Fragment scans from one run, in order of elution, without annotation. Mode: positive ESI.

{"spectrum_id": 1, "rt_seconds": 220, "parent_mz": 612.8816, "x": [89.0589, 133.0865, 144.0777, 166.0920, 177.1121, 221.1399, 343.1634, 344.1774, 468.2493, 611.3326], "int": [80, 100, 28, 28, 46, 48, 23, 30, 40, 80]}

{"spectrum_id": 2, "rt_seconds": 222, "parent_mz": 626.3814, "x": [89.0591, 133.0856, 177.1123, 221.1413, 245.9371, 476.9946, 541.0081, 622.0325, 623.0342, 624.0347], "int": [14, 10, 13, 6, 4, 5, 10, 5, 100, 31]}

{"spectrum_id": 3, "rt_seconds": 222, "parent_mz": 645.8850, "x": [89.0601, 133.0880, 177.1113, 232.1332, 243.1490, 635.3950, 637.3731, 643.3975, 643.9103, 645.8802], "int": [85, 61, 55, 18, 17, 24, 36, 38, 33, 100]}

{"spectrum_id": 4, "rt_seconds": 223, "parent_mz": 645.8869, "x": [89.0601, 133.0879, 155.0985, 177.1114, 232.1317, 634.8822, 637.3666, 637.8792, 643.4066, 645.8846], "int": [100, 61, 19, 64, 16, 14, 16, 18, 14, 63]}

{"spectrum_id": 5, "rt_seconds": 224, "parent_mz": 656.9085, "x": [89.0603, 131.0690, 133.0853, 155.0985, 166.0894, 177.1124, 221.1415, 254.1452, 655.3488, 656.9127], "int": [62, 21, 100, 18, 17, 53, 43, 28, 67, 26]}

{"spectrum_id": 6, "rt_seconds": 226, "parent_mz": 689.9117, "x": [89.0591, 133.0862, 155.0981, 177.1127, 678.9095, 681.4048, 681.9047, 687.4307, 687.9330, 689.9084], "int": [32, 52, 16, 64, 17, 31, 17, 50, 47, 100]}

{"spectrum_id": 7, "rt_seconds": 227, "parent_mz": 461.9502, "x": [80.0538, 89.0609, 102.0698, 124.0817, 131.0717, 133.0885, 146.0923, 177.1116, 221.1406, 460.3053], "int": [24, 100, 34, 24, 23, 81, 16, 65, 30, 27]}

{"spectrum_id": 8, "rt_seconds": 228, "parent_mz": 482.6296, "x": [80.0559, 89.0586, 124.0817, 133.0865, 155.0984, 166.0895, 177.1138, 188.1023, 210.1172, 221.1400], "int": [29, 38, 22, 100, 42, 19, 45, 15, 15, 21]}

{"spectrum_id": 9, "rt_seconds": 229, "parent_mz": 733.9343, "x": [89.0621, 133.0875, 166.0936, 177.1142, 371.2185, 372.2155, 725.9129, 731.4594, 731.9613, 733.9426], "int": [41, 35, 28, 38, 39, 29, 33, 48, 41, 100]}

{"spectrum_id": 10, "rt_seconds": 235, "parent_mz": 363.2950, "x": [119.0828, 199.1514, 284.2628, 308.2601, 312.2080, 326.2693, 327.2762, 329.2090, 344.2803, 345.2841], "int": [8, 10, 21, 41, 10, 72, 10, 23, 100, 25]}

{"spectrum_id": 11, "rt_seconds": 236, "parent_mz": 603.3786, "x": [89.0600, 133.0847, 177.1143, 215.1281, 259.1535, 303.1787, 419.2296, 567.3398, 585.3484, 586.3452], "int": [16, 16, 9, 100, 21, 18, 6, 16, 16, 7]}

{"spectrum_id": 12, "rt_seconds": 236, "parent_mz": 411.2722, "x": [89.0611, 139.0976, 207.0249, 225.9715, 287.1806, 297.1829, 333.2376, 351.1365, 351.2619, 411.2723], "int": [6, 6, 6, 7, 7, 7, 7, 7, 6, 100]}

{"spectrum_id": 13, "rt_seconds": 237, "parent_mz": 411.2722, "x": [133.0912, 210.9229, 211.0103, 247.0694, 259.9913, 351.2548, 389.1480, 409.2323, 409.2697, 411.2735], "int": [5, 5, 4, 5, 4, 5, 5, 6, 6, 100]}

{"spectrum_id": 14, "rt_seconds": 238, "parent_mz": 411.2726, "x": [124.0783, 214.1503, 247.0698, 309.0792, 366.7264, 377.2503, 393.2736, 409.2027, 409.2654, 411.2713], "int": [9, 9, 9, 6, 7, 9, 7, 7, 17, 100]}

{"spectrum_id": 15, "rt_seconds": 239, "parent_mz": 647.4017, "x": [133.0852, 177.1115, 197.1155, 215.1274, 259.1551, 303.1765, 611.3602, 629.3672, 644.0067, 647.4108], "int": [11, 6, 14, 100, 17, 7, 11, 22, 6, 15]}

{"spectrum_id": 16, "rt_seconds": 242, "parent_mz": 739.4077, "x": [89.0568, 215.1288, 303.1813, 332.1823, 427.2400, 534.1992, 735.4568, 736.4544, 737.3510, 739.4059], "int": [3, 2, 3, 8, 2, 3, 3, 5, 3, 100]}

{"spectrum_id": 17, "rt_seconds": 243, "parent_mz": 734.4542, "x": [89.0602, 133.0849, 189.1297, 215.1280, 216.1282, 259.1526, 303.1824, 332.1863, 425.2469, 734.4501], "int": [20, 10, 13, 90, 16, 20, 10, 52, 9, 100]}

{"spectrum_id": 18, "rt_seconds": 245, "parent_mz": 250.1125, "x": [121.0662, 134.0443, 135.0506, 182.0506, 183.0527, 189.1287, 195.0542, 213.1308, 231.1404, 250.1148], "int": [5, 12, 5, 100, 21, 8, 5, 5, 6, 88]}

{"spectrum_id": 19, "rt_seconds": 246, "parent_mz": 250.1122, "x": [132.1024, 134.0481, 135.0537, 149.1312, 165.0267, 182.0515, 183.0524, 245.1102, 247.0857, 250.1112], "int": [10, 23, 15, 9, 9, 100, 13, 8, 11, 86]}

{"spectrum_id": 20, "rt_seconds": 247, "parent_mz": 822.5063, "x": [125.0967, 171.0817, 195.1092, 215.1294, 253.0018, 303.1620, 303.1803, 352.2888, 391.2270, 822.5001], "int": [20, 13, 14, 100, 12, 14, 12, 12, 11, 74]}

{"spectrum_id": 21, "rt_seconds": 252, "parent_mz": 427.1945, "x": [109.1006, 133.0893, 209.0976, 215.1324, 367.1674, 376.0096, 409.2786, 410.2944, 425.2220, 427.1947], "int": [9, 7, 7, 8, 15, 8, 9, 7, 15, 100]}

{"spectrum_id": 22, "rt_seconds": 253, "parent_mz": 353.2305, "x": [159.1099, 171.0122, 185.0278, 245.0883, 269.1118, 287.1157, 305.1265, 333.1465, 351.2094, 353.2338], "int": [14, 38, 42, 13, 15, 16, 16, 16, 15, 100]}

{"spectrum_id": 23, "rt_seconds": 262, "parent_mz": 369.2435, "x": [123.0813, 159.1177, 173.1325, 175.1287, 200.0446, 207.1364, 209.1756, 351.2357, 367.2156, 369.2466], "int": [13, 15, 18, 19, 16, 16, 13, 26, 17, 100]}

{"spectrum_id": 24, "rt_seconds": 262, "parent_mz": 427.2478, "x": [173.1358, 177.1125, 183.1139, 235.1185, 372.2650, 390.2703, 407.1836, 408.2836, 425.2268, 427.2447], "int": [5, 5, 6, 5, 6, 7, 5, 6, 9, 100]}

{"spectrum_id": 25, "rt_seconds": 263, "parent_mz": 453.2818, "x": [133.0876, 175.1120, 229.1569, 231.1805, 301.2276, 329.0487, 351.2527, 375.2497, 431.1939, 453.2836], "int": [5, 4, 4, 4, 4, 4, 7, 5, 5, 100]}

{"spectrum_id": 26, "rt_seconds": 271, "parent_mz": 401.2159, "x": [107.0760, 133.9694, 134.0844, 143.1091, 187.1597, 231.0818, 262.1101, 377.1813, 385.2398, 401.2129], "int": [11, 13, 7, 10, 11, 28, 11, 8, 14, 100]}

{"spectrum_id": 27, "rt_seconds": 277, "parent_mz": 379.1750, "x": [114.0573, 120.0807, 121.1006, 185.0305, 237.1443, 255.1070, 319.1620, 319.2158, 361.1797, 379.1721], "int": [9, 11, 11, 16, 11, 9, 9, 12, 13, 100]}

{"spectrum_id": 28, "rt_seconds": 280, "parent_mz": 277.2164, "x": [119.0907, 147.1235, 159.1178, 163.1496, 231.9333, 233.1577, 258.1342, 258.2035, 259.1744, 277.2204], "int": [17, 13, 14, 14, 16, 12, 13, 13, 15, 100]}

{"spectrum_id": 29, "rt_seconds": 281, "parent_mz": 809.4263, "x": [121.1053, 451.2155, 562.2697, 569.3469, 578.3333, 590.3120, 621.3488, 689.3264, 781.4487, 809.4320], "int": [2, 3, 2, 3, 3, 3, 3, 4, 8, 100]}

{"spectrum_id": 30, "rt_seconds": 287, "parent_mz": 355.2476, "x": [135.0795, 149.1302, 169.1004, 188.0717, 318.2469, 329.7372, 335.2281, 337.1835, 353.2290, 355.2441], "int": [3, 3, 3, 3, 3, 4, 3, 5, 4, 100]}

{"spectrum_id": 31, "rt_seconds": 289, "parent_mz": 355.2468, "x": [91.0531, 107.0518, 113.9624, 118.0789, 181.1064, 185.0319, 228.1550, 304.9572, 353.2461, 355.2498], "int": [6, 3, 4, 3, 4, 6, 4, 4, 6, 100]}

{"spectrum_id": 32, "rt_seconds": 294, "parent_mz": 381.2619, "x": [171.1383, 172.1418, 365.2530, 366.2762, 381.2624], "int": [100, 9, 9, 2, 32]}

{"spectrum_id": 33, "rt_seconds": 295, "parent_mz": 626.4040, "x": [245.9377, 247.9336, 277.2149, 295.2282, 314.1728, 315.1750, 335.2191, 541.0120, 623.0299, 624.0320], "int": [7, 5, 15, 10, 100, 17, 11, 5, 86, 26]}

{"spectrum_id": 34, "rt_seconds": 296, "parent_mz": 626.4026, "x": [245.9380, 277.2165, 295.2261, 314.1735, 315.1780, 335.2211, 337.2368, 541.0106, 623.0319, 624.0329], "int": [5, 7, 6, 100, 24, 16, 6, 4, 64, 19]}

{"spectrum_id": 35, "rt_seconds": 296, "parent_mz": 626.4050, "x": [245.9391, 277.2185, 314.1731, 315.1752, 335.2220, 541.0082, 559.0236, 622.0250, 623.0309, 624.0345], "int": [5, 5, 66, 14, 9, 6, 4, 5, 100, 23]}

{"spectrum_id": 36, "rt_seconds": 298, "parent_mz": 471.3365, "x": [89.0603, 133.0868, 171.1387, 172.1426, 177.1124, 453.3070, 454.3096, 469.2018, 471.3377], "int": [5, 3, 100, 16, 3, 17, 5, 3, 4]}

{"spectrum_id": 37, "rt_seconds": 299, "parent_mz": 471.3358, "x": [171.1389, 172.1408, 173.1415, 453.3061, 454.3051, 471.3423], "int": [100, 7, 3, 16, 5, 3]}

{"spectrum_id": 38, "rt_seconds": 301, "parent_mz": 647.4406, "x": [89.0604, 133.0853, 171.1385, 172.1420, 177.1119, 303.2170, 629.4122, 630.4169, 647.4394], "int": [6, 5, 100, 11, 3, 2, 11, 3, 19]}

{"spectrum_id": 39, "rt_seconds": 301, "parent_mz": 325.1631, "x": [81.0723, 95.0827, 111.0465, 123.1154, 171.0840, 263.1552, 265.1449, 322.6851, 323.1812, 325.1610], "int": [9, 4, 3, 17, 3, 5, 19, 3, 12, 100]}

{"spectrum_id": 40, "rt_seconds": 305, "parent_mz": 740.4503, "x": [133.0958, 171.1391, 172.1416, 199.1304, 239.1443, 383.2803, 595.3312, 736.5112, 738.4722, 740.4491], "int": [1, 3, 3, 2, 1, 3, 3, 2, 1, 100]}

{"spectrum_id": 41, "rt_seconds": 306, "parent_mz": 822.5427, "x": [133.0849, 171.1385, 172.1415, 177.1103, 199.1345, 200.0278, 356.2665, 580.3942, 803.3823, 822.5391], "int": [13, 100, 16, 8, 5, 5, 5, 7, 5, 72]}

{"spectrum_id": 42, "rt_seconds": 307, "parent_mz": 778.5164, "x": [89.0609, 133.0856, 157.0751, 169.1010, 171.1381, 172.1439, 177.1170, 355.2663, 391.2935, 778.5119], "int": [10, 9, 5, 9, 100, 9, 5, 6, 7, 88]}

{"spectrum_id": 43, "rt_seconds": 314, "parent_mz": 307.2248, "x": [95.0874, 98.9844, 111.0467, 121.1043, 149.1004, 175.1490, 193.0469, 203.0249, 224.0996, 307.2276], "int": [4, 12, 4, 4, 4, 4, 6, 5, 4, 100]}

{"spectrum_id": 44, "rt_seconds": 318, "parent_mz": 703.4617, "x": [213.1657, 243.1756, 279.2294, 337.2528, 338.2551, 355.2641, 356.2646, 357.2781, 373.2737, 374.2773], "int": [8, 4, 4, 32, 4, 100, 21, 19, 34, 7]}

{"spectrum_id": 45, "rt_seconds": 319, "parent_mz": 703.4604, "x": [213.1644, 243.1744, 337.2529, 338.2583, 355.2639, 356.2663, 357.2740, 358.2756, 373.2731, 374.2798], "int": [8, 12, 36, 8, 100, 24, 18, 6, 31, 7]}

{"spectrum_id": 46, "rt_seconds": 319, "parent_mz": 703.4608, "x": [213.1629, 243.1767, 319.2435, 337.2566, 338.2551, 355.2625, 356.2650, 357.2777, 373.2744, 374.2807], "int": [5, 8, 5, 33, 10, 100, 32, 13, 37, 11]}

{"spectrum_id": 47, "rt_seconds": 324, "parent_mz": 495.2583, "x": [175.1498, 176.1525, 184.0750, 315.1914, 375.2158, 377.2335, 435.2397, 437.2153, 493.2370, 495.2548], "int": [14, 7, 21, 7, 15, 7, 16, 18, 10, 100]}

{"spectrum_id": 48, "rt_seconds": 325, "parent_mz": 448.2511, "x": [121.0628, 132.0158, 401.1644, 405.1638, 419.1801, 423.1751, 426.1434, 444.1521, 445.1575, 448.2540], "int": [8, 11, 10, 7, 9, 9, 20, 18, 9, 100]}

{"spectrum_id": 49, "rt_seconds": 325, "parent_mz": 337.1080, "x": [149.0117, 149.0980, 167.9726, 173.1357, 193.1188, 251.1959, 262.1504, 272.1344, 320.2082, 337.1090], "int": [10, 13, 7, 8, 9, 13, 8, 9, 8, 100]}

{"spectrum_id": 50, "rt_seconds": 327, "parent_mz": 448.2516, "x": [119.0852, 132.0130, 192.0306, 311.2588, 355.2517, 389.2402, 419.1746, 426.1330, 444.1516, 448.2532], "int": [7, 10, 5, 9, 6, 6, 8, 6, 10, 100]}

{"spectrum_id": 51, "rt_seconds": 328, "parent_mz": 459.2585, "x": [122.1090, 148.1219, 177.1639, 205.1684, 207.1805, 248.1737, 337.2402, 441.3674, 457.2831, 459.2547], "int": [7, 9, 11, 9, 8, 7, 7, 7, 9, 100]}

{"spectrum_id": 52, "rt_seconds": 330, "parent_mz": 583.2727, "x": [147.1143, 171.1365, 201.1630, 343.1833, 461.2491, 521.2636, 522.2746, 523.2480, 581.2854, 583.2802], "int": [10, 25, 14, 13, 15, 14, 13, 26, 76, 100]}

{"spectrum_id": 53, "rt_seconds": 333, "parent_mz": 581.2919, "x": [119.0862, 201.1656, 202.1677, 261.1856, 461.2496, 463.2422, 501.2611, 521.2772, 579.2725, 581.2919], "int": [13, 35, 12, 13, 13, 14, 12, 35, 12, 100]}

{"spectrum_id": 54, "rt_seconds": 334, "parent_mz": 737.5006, "x": [89.0574, 133.0991, 297.1851, 361.2347, 601.3486, 717.3106, 734.4694, 735.3634, 735.4197, 737.5001], "int": [3, 4, 7, 3, 5, 3, 3, 4, 5, 100]}

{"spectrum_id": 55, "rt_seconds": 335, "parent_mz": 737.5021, "x": [281.2474, 657.3227, 661.3881, 679.2908, 681.3698, 734.3688, 735.3198, 735.4117, 735.4941, 737.5037], "int": [3, 3, 3, 3, 4, 3, 4, 4, 5, 100]}

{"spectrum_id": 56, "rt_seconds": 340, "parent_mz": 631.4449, "x": [89.0603, 133.0864, 177.1129, 199.1699, 200.1731, 463.2498, 613.4145, 614.4178, 631.4487], "int": [5, 6, 2, 100, 11, 2, 10, 3, 14]}

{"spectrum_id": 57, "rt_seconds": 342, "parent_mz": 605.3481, "x": [133.0861, 149.0293, 243.1501, 390.7063, 405.2412, 547.3413, 556.3688, 603.3284, 603.4031, 605.3500], "int": [3, 3, 3, 3, 4, 5, 3, 11, 3, 100]}

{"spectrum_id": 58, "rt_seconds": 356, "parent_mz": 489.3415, "x": [131.0838, 173.1360, 177.1642, 178.1695, 187.1497, 189.1649, 233.1532, 247.1740, 469.3281, 489.3401], "int": [4, 5, 25, 4, 4, 6, 3, 6, 6, 100]}

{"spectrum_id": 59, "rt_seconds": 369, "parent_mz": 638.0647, "x": [89.0607, 121.0642, 133.0857, 177.1117, 221.1386, 291.2342, 495.2533, 636.0746, 636.4087, 638.0563], "int": [96, 46, 100, 53, 42, 34, 34, 41, 56, 69]}

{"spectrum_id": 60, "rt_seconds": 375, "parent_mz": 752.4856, "x": [89.0599, 133.0858, 177.1137, 228.2068, 551.3043, 749.4480, 749.9537, 750.4521, 750.9566, 752.4845], "int": [3, 3, 2, 2, 3, 10, 9, 5, 2, 100]}

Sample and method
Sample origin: Homo sapiens
MS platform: maXis impact HD
Sample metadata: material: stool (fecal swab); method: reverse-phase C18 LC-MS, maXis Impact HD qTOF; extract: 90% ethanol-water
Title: American Gut Phase 1 - Metabolomics
Repository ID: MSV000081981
